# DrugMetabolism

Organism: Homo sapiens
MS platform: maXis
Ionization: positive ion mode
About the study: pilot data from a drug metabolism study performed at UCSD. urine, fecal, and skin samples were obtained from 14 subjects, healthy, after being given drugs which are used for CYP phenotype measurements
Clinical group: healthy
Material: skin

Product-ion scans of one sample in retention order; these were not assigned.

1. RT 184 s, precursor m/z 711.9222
81.0259	32
131.0784	24
133.0820	30
144.0747	32
147.0765	26
210.1140	28
343.1932	34
349.2004	22
439.2514	25
711.9250	100

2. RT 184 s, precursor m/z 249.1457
121.0974	5
136.0421	5
163.0617	4
163.0996	4
177.0642	4
189.1290	4
205.1222	4
225.0674	4
229.0329	4
249.1448	100

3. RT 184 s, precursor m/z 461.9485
89.0550	56
102.0622	40
124.0781	29
133.0806	100
146.0894	27
155.0970	27
177.1126	39
233.0793	40
249.1461	25
281.1535	17

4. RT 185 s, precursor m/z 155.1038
85.0221	15
93.0643	14
95.0792	43
97.0609	9
99.0759	17
109.0953	40
119.0808	17
137.0932	22
145.0680	10
155.1023	100

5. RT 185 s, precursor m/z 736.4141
123.0758	7
133.0800	16
144.0700	9
177.1086	8
379.1742	7
386.1228	8
733.4055	7
733.9249	16
734.4451	12
736.4152	100

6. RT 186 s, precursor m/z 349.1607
123.0718	2
149.0554	3
199.1508	2
211.1284	4
251.1283	3
315.1616	2
333.1633	2
333.2032	4
347.1826	12
349.1616	100

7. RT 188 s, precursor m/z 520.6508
80.0491	30
89.0527	67
102.0627	44
124.0737	50
133.0831	100
146.0910	55
155.0961	45
221.1357	41
295.1549	33
518.2997	31

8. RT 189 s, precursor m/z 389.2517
159.1141	2
162.1365	2
235.1385	2
277.0708	2
307.1025	2
351.1222	2
371.1927	2
387.1250	2
387.1672	4
389.2521	100

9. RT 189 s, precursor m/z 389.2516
209.1152	1
213.1129	2
235.0909	3
276.0786	2
311.2280	2
337.1098	2
340.1283	2
351.1201	2
387.1772	7
389.2511	100

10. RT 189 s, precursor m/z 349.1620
168.0818	1
185.1289	1
207.0961	2
267.1603	1
333.2072	2
339.6768	1
347.1024	1
347.1325	1
347.1794	3
349.1613	100

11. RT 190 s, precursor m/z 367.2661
99.0764	7
117.0851	17
119.0825	7
123.1121	9
223.1391	8
305.1662	7
347.1846	12
349.1986	9
365.1423	25
365.1931	100

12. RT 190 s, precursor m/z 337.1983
121.0967	2
183.0905	3
203.1056	2
211.0354	2
221.0872	2
243.0939	2
245.1736	2
335.1474	7
335.1852	24
337.1987	100
